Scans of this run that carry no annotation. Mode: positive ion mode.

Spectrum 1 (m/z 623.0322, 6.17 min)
ProductMz	331.9438	393.9637	413.9714	415.9677	455.9836	475.9907	477.9859	540.0042	558.0152	623.0316
RA	10	22	14	13	17	18	34	86	27	100

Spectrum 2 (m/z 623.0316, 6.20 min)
ProductMz	331.9444	393.9648	413.9709	415.9667	455.9832	475.9901	477.9861	540.0045	558.0164	623.0315
RA	12	23	14	14	18	24	35	94	31	100

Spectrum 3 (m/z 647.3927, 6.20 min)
ProductMz	378.3714	587.5091	644.5361	645.4940	647.3932
RA	1	1	2	2	100

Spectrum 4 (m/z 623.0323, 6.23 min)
ProductMz	393.9639	413.9709	415.9674	455.9836	475.9895	477.9856	540.0038	541.0063	558.0152	623.0317
RA	20	10	10	16	18	32	82	10	26	100

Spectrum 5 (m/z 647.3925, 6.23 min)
ProductMz	157.0611	585.4801	644.5354	645.4733	645.5252	647.3928
RA	2	2	2	2	4	100

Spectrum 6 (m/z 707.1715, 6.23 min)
ProductMz	223.0462	299.0524	355.0621	356.0634	357.0588	359.0184	361.0198	453.2118	705.5131	707.1682
RA	10	7	17	13	18	7	11	6	6	100

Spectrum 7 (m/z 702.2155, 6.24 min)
ProductMz	223.0466	284.9991	299.0494	355.0618	356.0621	357.0602	359.0216	371.0927	372.0941	429.0842
RA	32	20	45	100	29	20	35	25	18	20

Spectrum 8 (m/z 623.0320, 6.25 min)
ProductMz	331.9449	393.9641	413.9719	415.9676	455.9834	475.9900	477.9857	540.0043	558.0148	623.0323
RA	12	21	13	11	20	24	36	93	30	100

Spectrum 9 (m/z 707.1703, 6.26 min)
ProductMz	223.0472	284.9989	299.0527	355.0623	356.0656	357.0580	359.0228	361.0175	647.3890	707.1697
RA	6	5	6	11	8	16	8	9	5	100

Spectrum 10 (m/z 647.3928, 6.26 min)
ProductMz	95.0556	153.0274	644.5272	645.4630	645.5059	645.5348	647.3917
RA	3	3	4	4	5	6	100

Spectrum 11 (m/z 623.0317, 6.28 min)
ProductMz	331.9448	393.9643	413.9712	415.9665	455.9827	475.9902	477.9859	540.0039	558.0153	623.0319
RA	10	20	14	14	16	19	35	87	29	100

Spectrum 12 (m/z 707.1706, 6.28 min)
ProductMz	223.0483	301.0465	355.0575	356.0639	357.0606	360.0211	361.0192	431.0830	705.5035	707.1711
RA	6	6	7	8	13	6	6	6	10	100

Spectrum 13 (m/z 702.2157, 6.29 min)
ProductMz	223.0479	225.0267	284.9978	299.0506	355.0620	356.0620	357.0587	359.0214	371.0925	429.0837
RA	43	18	35	55	100	35	20	43	22	29

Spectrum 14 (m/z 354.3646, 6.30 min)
ProductMz	139.0493	284.2831	352.3500	354.3654
RA	5	51	6	100

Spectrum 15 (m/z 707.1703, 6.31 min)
ProductMz	223.0479	225.0256	355.0621	356.0645	357.0605	359.0228	373.0950	579.3617	705.5042	707.1716
RA	7	5	8	5	10	5	6	5	5	100

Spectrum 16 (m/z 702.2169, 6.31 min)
ProductMz	223.0490	224.0475	284.9963	299.0500	355.0622	356.0619	357.0586	359.0213	371.0945	429.0815
RA	34	12	25	50	100	40	14	43	20	14

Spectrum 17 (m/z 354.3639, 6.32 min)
ProductMz	145.0770	184.8671	284.2810	285.2903	352.3544	354.3644
RA	5	7	41	11	6	100

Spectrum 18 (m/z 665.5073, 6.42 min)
ProductMz	283.2503	311.2834	312.2916	439.2044	495.2611	496.2640	551.3279	607.3926	609.4434	665.5133
RA	69	100	17	17	66	17	39	22	18	17

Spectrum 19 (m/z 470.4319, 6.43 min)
ProductMz	111.0893	162.8836	181.0632	195.0814	467.3751	467.4158	468.3553	468.4145	470.4323
RA	4	4	4	4	5	6	5	7	100

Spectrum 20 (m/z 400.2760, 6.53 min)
ProductMz	116.0456	123.0158	379.3179	400.2779
RA	5	11	6	100

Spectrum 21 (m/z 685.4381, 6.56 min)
ProductMz	149.1111	156.1139	297.2654	311.2864	312.2860	369.3410	682.6353	682.7297	683.5066	685.4393
RA	4	4	5	7	6	5	7	7	7	100

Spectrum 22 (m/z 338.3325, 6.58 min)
ProductMz	83.0541	95.0547	97.0710	100.0470	107.0580	114.0650	135.0913	149.1087	256.2478	338.3334
RA	100	44	48	35	40	48	69	53	82	56

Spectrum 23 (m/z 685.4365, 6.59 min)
ProductMz	190.8839	297.2646	311.2843	383.3182	441.2068	682.5727	682.6265	683.5124	683.6343	685.4369
RA	5	5	9	5	3	3	4	4	7	100

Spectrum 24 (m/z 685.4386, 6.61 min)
ProductMz	121.0743	156.1149	195.0803	311.2862	312.2828	369.3456	682.6380	683.3721	683.5858	685.4381
RA	3	3	4	7	5	3	3	3	3	100

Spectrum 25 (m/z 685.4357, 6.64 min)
ProductMz	197.0582	297.2720	311.2833	312.2859	369.3426	445.3339	682.6238	683.4439	683.6330	685.4394
RA	4	7	11	3	4	3	4	3	4	100

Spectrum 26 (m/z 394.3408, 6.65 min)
ProductMz	109.0740	123.0149	134.0710	148.9996	223.0786	392.2843	394.3400
RA	2	3	15	5	3	3	100

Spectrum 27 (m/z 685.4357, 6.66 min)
ProductMz	121.0733	153.1051	297.2696	311.2823	323.1412	369.3456	682.6312	683.5687	683.6438	685.4371
RA	5	3	6	10	3	4	4	7	3	100

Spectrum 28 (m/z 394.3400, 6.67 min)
ProductMz	123.0150	134.0729	148.9986	248.1839	322.2422	323.2498	324.2580	394.3407
RA	2	11	3	2	2	4	2	100

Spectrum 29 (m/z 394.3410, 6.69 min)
ProductMz	134.0730	135.0791	148.9993	163.0482	223.0872	322.2435	323.2488	324.2574	335.1749	394.3404
RA	14	2	5	2	2	3	4	2	2	100

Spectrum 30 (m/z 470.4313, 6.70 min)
ProductMz	119.0606	145.0759	181.0609	467.4203	468.3569	468.4233	470.4322
RA	3	3	3	4	9	7	100

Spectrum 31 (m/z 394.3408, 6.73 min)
ProductMz	134.0713	149.0020	322.2455	323.2499	394.3387
RA	14	5	4	3	100

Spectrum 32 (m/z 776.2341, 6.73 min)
ProductMz	223.0466	284.9975	299.0504	355.0609	356.0618	357.0577	359.0207	371.0926	429.0825	773.7778
RA	30	22	41	100	35	19	33	25	21	19

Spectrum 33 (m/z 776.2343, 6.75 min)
ProductMz	223.0476	281.0396	284.9966	299.0502	355.0613	356.0623	357.0589	359.0215	371.0932	429.0826
RA	34	20	28	54	100	32	20	42	34	23

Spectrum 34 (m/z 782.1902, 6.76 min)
ProductMz	299.0514	300.0455	301.0497	355.0629	356.0594	357.0597	358.0686	361.0173	373.0910	782.1904
RA	6	6	6	10	13	15	7	6	6	100

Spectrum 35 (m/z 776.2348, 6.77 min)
ProductMz	223.0471	284.9969	299.0498	355.0611	356.0628	357.0594	359.0207	371.0938	372.0945	429.0808
RA	24	27	47	100	37	23	40	35	16	19

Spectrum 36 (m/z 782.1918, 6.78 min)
ProductMz	286.9988	299.0523	300.0475	355.0604	356.0629	357.0619	358.0626	373.0869	374.0894	782.1918
RA	6	7	6	13	8	19	8	7	6	100

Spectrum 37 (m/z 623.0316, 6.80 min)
ProductMz	331.9442	393.9634	413.9709	415.9663	455.9829	475.9895	477.9855	540.0042	558.0148	623.0313
RA	11	19	14	12	19	23	34	90	31	100

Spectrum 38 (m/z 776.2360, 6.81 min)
ProductMz	223.0465	225.0268	284.9973	299.0505	355.0608	356.0627	357.0599	359.0190	371.0937	429.0821
RA	35	13	21	38	100	32	23	34	29	20

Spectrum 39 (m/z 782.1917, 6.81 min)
ProductMz	299.0563	300.0503	301.0497	355.0634	356.0628	357.0597	358.0593	361.0193	431.0778	782.1901
RA	11	9	11	11	10	12	12	13	7	100

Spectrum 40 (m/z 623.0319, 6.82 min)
ProductMz	331.9445	393.9641	413.9718	415.9673	455.9834	475.9901	477.9860	540.0042	558.0151	623.0317
RA	11	21	13	12	20	20	36	90	29	100

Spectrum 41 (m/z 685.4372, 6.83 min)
ProductMz	121.0747	123.0158	190.8798	297.2663	311.2829	329.1499	683.5455	683.6396	683.7273	685.4386
RA	3	4	4	3	10	3	4	5	3	100

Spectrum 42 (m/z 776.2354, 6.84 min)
ProductMz	223.0496	299.0510	355.0593	356.0627	357.0576	359.0201	371.0927	772.7687	773.6005	773.7705
RA	28	51	100	32	26	32	26	45	22	38

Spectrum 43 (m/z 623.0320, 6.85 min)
ProductMz	331.9450	393.9637	413.9713	415.9660	455.9834	475.9906	477.9854	540.0042	558.0149	623.0317
RA	9	22	13	13	17	21	37	88	30	100

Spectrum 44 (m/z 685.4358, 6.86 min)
ProductMz	137.0321	163.1238	297.2642	311.2812	552.3527	627.5377	682.6303	683.5444	683.6277	685.4384
RA	3	4	4	3	4	3	4	5	3	100

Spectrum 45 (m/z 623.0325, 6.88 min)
ProductMz	331.9439	393.9639	413.9708	415.9671	455.9826	475.9901	477.9862	540.0043	558.0152	623.0319
RA	10	20	12	13	17	20	35	90	28	100

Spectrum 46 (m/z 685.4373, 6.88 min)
ProductMz	223.0744	297.2688	311.2848	329.1629	384.3362	682.6286	683.5201	683.6377	685.4368
RA	3	4	8	3	3	4	3	4	100

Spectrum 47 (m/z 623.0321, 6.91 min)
ProductMz	331.9443	393.9644	413.9712	415.9669	455.9838	475.9901	477.9857	540.0045	558.0156	623.0319
RA	11	21	14	13	17	22	36	89	30	100

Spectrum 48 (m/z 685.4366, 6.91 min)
ProductMz	190.8826	311.2983	312.2870	369.3495	627.5385	682.7276	683.5411	683.6353	683.7345	685.4353
RA	4	4	4	3	3	5	3	5	4	100

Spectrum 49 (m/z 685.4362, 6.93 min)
ProductMz	297.2639	311.2815	369.3422	627.5276	682.6476	682.7238	683.4597	683.5568	683.6127	685.4368
RA	4	6	3	2	3	3	2	4	5	100

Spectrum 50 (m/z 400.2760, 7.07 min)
ProductMz	123.0149	206.1016	365.3171	400.2764
RA	11	6	5	100

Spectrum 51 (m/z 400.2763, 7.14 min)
ProductMz	97.0351	123.0145	209.0613	267.1083	364.3119	398.2612	400.2755
RA	6	5	6	6	5	6	100

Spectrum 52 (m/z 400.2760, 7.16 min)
ProductMz	139.0479	153.0682	255.1097	400.2770
RA	6	5	9	100

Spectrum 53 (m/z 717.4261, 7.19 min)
ProductMz	137.0709	193.1387	441.2080	497.2754	498.2783	499.2850	515.2991	551.3250	715.5753	717.4284
RA	4	5	5	100	31	9	4	4	6	23

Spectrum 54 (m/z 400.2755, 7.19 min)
ProductMz	364.3158	400.2745
RA	7	100

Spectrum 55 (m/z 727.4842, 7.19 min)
ProductMz	123.0201	647.4183	685.4385	686.4393	687.4486	724.5246	724.7720	725.6073	725.7725	727.4874
RA	4	4	90	36	10	4	24	5	13	100

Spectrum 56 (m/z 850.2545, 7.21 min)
ProductMz	223.0470	284.9972	299.0497	355.0617	356.0626	357.0596	359.0214	371.0928	372.0942	429.0832
RA	21	18	37	100	36	23	36	37	13	22

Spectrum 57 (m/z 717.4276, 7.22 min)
ProductMz	243.1233	441.2110	497.2757	498.2802	499.2876	551.3250	607.3925	715.5850	715.6287	717.4261
RA	3	4	100	28	4	4	5	5	5	21

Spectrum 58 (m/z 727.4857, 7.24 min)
ProductMz	639.6769	647.4279	685.4368	686.4435	687.4373	724.6073	724.7738	725.5936	725.7744	727.4849
RA	7	7	71	38	7	5	15	6	12	100

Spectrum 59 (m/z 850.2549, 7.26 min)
ProductMz	223.0477	284.9991	299.0513	355.0612	356.0633	357.0612	359.0202	371.0933	429.0810	445.1153
RA	23	15	38	100	35	23	35	34	24	12

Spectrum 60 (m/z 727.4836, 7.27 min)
ProductMz	209.0647	357.1993	496.2737	685.4338	686.4383	687.4525	724.7689	725.5523	725.7725	727.4839
RA	4	4	4	92	32	14	21	4	18	100

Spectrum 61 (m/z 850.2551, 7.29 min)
ProductMz	223.0487	237.0640	284.9973	299.0506	355.0613	356.0610	357.0611	359.0179	371.0945	429.0875
RA	23	20	14	31	100	31	16	28	24	24

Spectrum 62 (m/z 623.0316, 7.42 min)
ProductMz	331.9428	393.9635	413.9713	415.9672	455.9836	475.9902	477.9854	540.0045	558.0150	623.0323
RA	12	19	14	14	20	23	35	87	32	100

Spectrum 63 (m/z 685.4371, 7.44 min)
ProductMz	207.0856	311.2810	619.5223	619.5566	627.5362	682.5490	683.4407	683.5479	683.6158	685.4371
RA	2	3	3	3	3	3	3	4	3	100

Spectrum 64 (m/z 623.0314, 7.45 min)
ProductMz	393.9647	413.9709	415.9669	455.9832	475.9901	477.9853	540.0038	541.0061	558.0162	623.0319
RA	21	17	12	19	21	32	90	11	31	100

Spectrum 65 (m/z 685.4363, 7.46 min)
ProductMz	123.0157	297.2708	311.2848	619.5617	682.5880	683.4290	683.5063	683.5640	683.6335	685.4354
RA	1	2	4	2	3	2	1	4	3	100

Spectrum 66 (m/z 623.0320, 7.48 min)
ProductMz	331.9445	393.9639	413.9711	415.9662	455.9829	475.9900	477.9864	540.0045	558.0153	623.0313
RA	11	22	12	11	18	18	34	82	28	100

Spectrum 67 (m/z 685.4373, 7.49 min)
ProductMz	123.0141	137.0296	237.0970	311.2820	619.5266	682.4424	682.5673	682.6182	683.5591	685.4380
RA	2	2	2	3	2	2	3	2	5	100

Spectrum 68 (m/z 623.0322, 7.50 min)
ProductMz	331.9442	393.9646	413.9709	415.9675	455.9841	475.9899	477.9857	540.0041	558.0149	623.0315
RA	12	23	13	11	17	23	38	87	28	100

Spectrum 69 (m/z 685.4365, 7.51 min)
ProductMz	101.0416	181.0649	311.2889	319.2217	386.2770	619.5333	682.5645	683.4470	683.5717	685.4384
RA	2	2	2	2	2	2	3	2	5	100

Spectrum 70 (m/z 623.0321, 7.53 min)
ProductMz	393.9647	413.9705	415.9656	455.9825	475.9900	477.9854	540.0036	541.0076	558.0162	623.0311
RA	23	14	13	21	17	38	99	12	31	100

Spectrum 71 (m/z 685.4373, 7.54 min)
ProductMz	309.1199	311.2828	332.7296	619.5726	650.5407	682.5678	683.5211	683.5565	683.6480	685.4370
RA	2	3	2	2	2	3	2	3	2	100

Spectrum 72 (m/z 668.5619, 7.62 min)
ProductMz	173.0378	283.2513	284.2568	311.2858	312.2891	342.2002	650.5518	651.5544	652.5596	668.5613
RA	12	50	12	24	16	11	46	35	12	100

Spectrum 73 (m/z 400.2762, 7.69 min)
ProductMz	123.0148	139.0534	207.0826	400.2766
RA	3	3	3	100

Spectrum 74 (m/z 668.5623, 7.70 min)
ProductMz	173.0387	191.0484	283.2496	311.2848	380.2517	650.5543	651.5577	652.5555	666.5928	668.5654
RA	9	9	33	42	10	46	16	11	9	100

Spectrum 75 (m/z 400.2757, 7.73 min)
ProductMz	123.0147	400.2741
RA	6	100

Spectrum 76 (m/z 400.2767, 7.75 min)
ProductMz	97.0354	193.0666	206.0950	271.1046	400.2761
RA	3	4	3	3	100

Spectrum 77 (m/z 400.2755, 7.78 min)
ProductMz	123.0157	209.0655	223.0751	255.1063	400.2753
RA	6	3	5	3	100

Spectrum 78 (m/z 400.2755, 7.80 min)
ProductMz	107.0587	197.0611	206.0960	209.0635	362.2382	400.2756
RA	4	4	4	4	5	100

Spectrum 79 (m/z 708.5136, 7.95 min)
ProductMz	439.2005	495.2606	496.2701	551.3254	552.3330	607.3915	608.3918	663.4542	664.4592	705.5240
RA	19	81	28	94	23	100	51	58	25	10

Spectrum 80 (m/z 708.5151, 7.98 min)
ProductMz	439.1981	495.2621	496.2675	551.3265	552.3267	553.3356	607.3912	608.3967	663.4549	664.4573
RA	16	73	28	93	32	11	100	39	62	39

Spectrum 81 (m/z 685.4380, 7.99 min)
ProductMz	685.4374	685.5791
RA	100	1

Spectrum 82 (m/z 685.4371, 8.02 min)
ProductMz	685.4371
RA	100

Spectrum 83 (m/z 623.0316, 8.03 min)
ProductMz	393.9637	413.9712	415.9683	455.9837	475.9899	477.9874	540.0048	541.0053	558.0152	623.0312
RA	18	13	11	20	24	42	92	14	39	100

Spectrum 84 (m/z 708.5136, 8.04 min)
ProductMz	439.1980	495.2641	496.2655	551.3267	552.3315	607.3912	608.3923	609.3961	663.4553	664.4614
RA	14	84	28	100	39	91	41	8	62	24

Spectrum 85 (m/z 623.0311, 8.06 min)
ProductMz	331.9444	393.9648	413.9695	415.9699	455.9831	475.9898	477.9862	540.0043	558.0140	623.0312
RA	12	20	15	11	19	22	35	100	31	97

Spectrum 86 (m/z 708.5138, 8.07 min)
ProductMz	439.1972	495.2628	496.2690	551.3272	552.3303	607.3904	608.3973	609.3995	663.4534	664.4587
RA	13	74	27	100	39	88	35	9	47	20

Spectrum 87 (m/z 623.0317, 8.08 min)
ProductMz	331.9449	393.9640	413.9698	455.9816	475.9907	477.9862	540.0046	541.0053	558.0155	623.0316
RA	13	13	10	18	20	32	81	8	24	100

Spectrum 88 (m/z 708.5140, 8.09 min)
ProductMz	439.1985	495.2642	496.2662	551.3263	552.3297	607.3896	608.3937	663.4536	664.4545	665.4626
RA	20	87	33	100	36	98	41	78	27	8

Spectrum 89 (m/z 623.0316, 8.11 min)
ProductMz	393.9648	413.9724	415.9691	455.9841	475.9901	477.9871	540.0038	541.0098	558.0150	623.0320
RA	20	10	10	19	22	31	99	10	29	100

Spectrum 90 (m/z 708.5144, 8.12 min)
ProductMz	339.1801	439.2006	495.2627	496.2660	551.3269	552.3311	607.3886	608.3998	663.4548	664.4586
RA	16	19	100	20	90	28	89	39	58	25

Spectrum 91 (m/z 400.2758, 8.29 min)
ProductMz	115.9360	123.0156	137.0344	181.0654	400.2762
RA	3	8	5	3	100

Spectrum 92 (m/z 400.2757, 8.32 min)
ProductMz	137.0314	179.0873	206.0978	265.0863	364.3116	400.2751
RA	3	4	4	4	4	100

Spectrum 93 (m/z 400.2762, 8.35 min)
ProductMz	123.0187	197.0599	400.2748
RA	3	6	100

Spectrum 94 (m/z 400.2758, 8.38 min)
ProductMz	209.0988	255.1088	267.1089	400.2761
RA	3	4	3	100

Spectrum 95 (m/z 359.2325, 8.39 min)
ProductMz	123.0142	359.2318
RA	5	100

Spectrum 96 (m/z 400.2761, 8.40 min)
ProductMz	123.0128	195.0831	400.2760
RA	8	4	100

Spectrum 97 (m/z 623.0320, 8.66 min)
ProductMz	331.9467	393.9634	413.9703	415.9693	455.9855	475.9860	477.9856	540.0049	558.0167	623.0312
RA	9	22	9	11	21	15	28	93	24	100

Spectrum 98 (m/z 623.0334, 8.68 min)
ProductMz	331.9449	393.9637	413.9725	415.9652	455.9867	475.9894	477.9874	540.0032	558.0164	623.0323
RA	11	23	10	10	16	17	30	78	25	100

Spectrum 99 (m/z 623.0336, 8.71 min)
ProductMz	393.9622	413.9708	415.9657	455.9835	475.9904	477.9839	540.0043	541.0059	558.0173	623.0326
RA	18	11	11	15	20	33	100	10	23	93

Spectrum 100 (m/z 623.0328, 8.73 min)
ProductMz	331.9428	393.9653	413.9693	415.9673	455.9823	475.9910	477.9860	540.0043	558.0165	623.0322
RA	12	20	13	12	13	21	30	80	33	100

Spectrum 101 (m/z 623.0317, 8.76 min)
ProductMz	331.9449	393.9641	415.9678	455.9840	475.9919	477.9842	540.0060	541.0069	558.0135	623.0316
RA	11	20	8	13	17	37	84	8	33	100

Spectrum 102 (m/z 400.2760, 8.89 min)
ProductMz	101.0409	195.0828	400.2745
RA	4	5	100

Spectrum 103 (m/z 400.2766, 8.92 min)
ProductMz	137.0317	181.0616	206.0948	209.0605	251.1112	398.2605	400.2759
RA	5	5	3	3	3	5	100

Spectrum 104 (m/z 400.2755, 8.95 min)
ProductMz	149.0703	181.0666	400.2746
RA	3	5	100

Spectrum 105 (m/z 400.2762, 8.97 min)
ProductMz	95.0575	123.0152	364.3042	400.2746
RA	3	5	4	100

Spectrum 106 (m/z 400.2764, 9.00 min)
ProductMz	123.0180	137.0350	193.0598	197.0600	241.0300	311.1354	364.3168	398.2488	400.2763
RA	4	5	5	3	3	4	8	3	100

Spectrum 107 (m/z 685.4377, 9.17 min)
ProductMz	181.0636	297.2665	311.2838	312.2824	650.5519	651.5519	682.6426	683.5834	683.6354	685.4368
RA	3	3	4	3	5	3	3	2	4	100

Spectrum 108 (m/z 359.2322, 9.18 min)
ProductMz	301.1663	357.1941	359.2311
RA	5	6	100

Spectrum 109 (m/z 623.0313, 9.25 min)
ProductMz	393.9654	413.9702	415.9666	455.9838	475.9895	477.9858	540.0033	541.0067	558.0151	623.0325
RA	22	14	12	13	17	40	90	11	32	100

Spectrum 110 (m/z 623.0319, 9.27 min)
ProductMz	331.9452	393.9637	413.9701	415.9680	455.9828	475.9893	477.9863	540.0032	558.0147	623.0319
RA	11	18	15	11	18	17	32	90	27	100

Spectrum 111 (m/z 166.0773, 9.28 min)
ProductMz	83.0287	107.0315	123.0527	123.0668	124.0607	125.0460	148.0556
RA	13	13	5	6	100	6	7

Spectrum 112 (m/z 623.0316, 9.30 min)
ProductMz	393.9646	413.9707	415.9684	455.9845	475.9909	477.9863	540.0037	541.0065	558.0149	623.0322
RA	22	14	13	19	21	41	94	9	33	100

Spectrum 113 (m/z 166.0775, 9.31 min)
ProductMz	79.0212	82.0326	83.0276	84.0126	107.0347	123.0603	124.0610	125.0625	148.0660	166.0750
RA	4	4	9	4	10	8	100	15	7	5

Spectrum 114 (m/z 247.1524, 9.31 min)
ProductMz	80.9167	124.0613	125.0630	136.0373	148.0618	159.0706	165.0923
RA	5	100	14	7	23	5	5

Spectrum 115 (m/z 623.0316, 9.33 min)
ProductMz	331.9441	393.9638	413.9717	415.9674	455.9843	475.9898	477.9858	540.0044	558.0149	623.0323
RA	11	26	13	14	19	22	33	90	30	100

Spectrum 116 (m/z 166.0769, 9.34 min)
ProductMz	83.0282	107.0321	109.0473	122.0575	123.0662	124.0609	125.0566	149.0567	149.0814	166.0771
RA	16	13	3	4	9	100	14	5	3	10

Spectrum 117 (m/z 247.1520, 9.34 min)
ProductMz	83.0286	107.0321	124.0609	125.0644	136.0352	148.0651	165.0917
RA	6	6	100	8	6	31	13

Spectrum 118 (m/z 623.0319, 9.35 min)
ProductMz	331.9429	393.9638	413.9712	455.9829	475.9899	477.9858	540.0038	541.0080	558.0154	623.0317
RA	11	21	13	19	20	36	88	10	29	100

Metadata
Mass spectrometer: impact HD
Study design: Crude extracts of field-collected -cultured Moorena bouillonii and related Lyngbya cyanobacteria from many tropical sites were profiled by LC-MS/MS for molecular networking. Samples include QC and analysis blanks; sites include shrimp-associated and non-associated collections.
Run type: blank
Dataset: Moorena bouillonii extracts
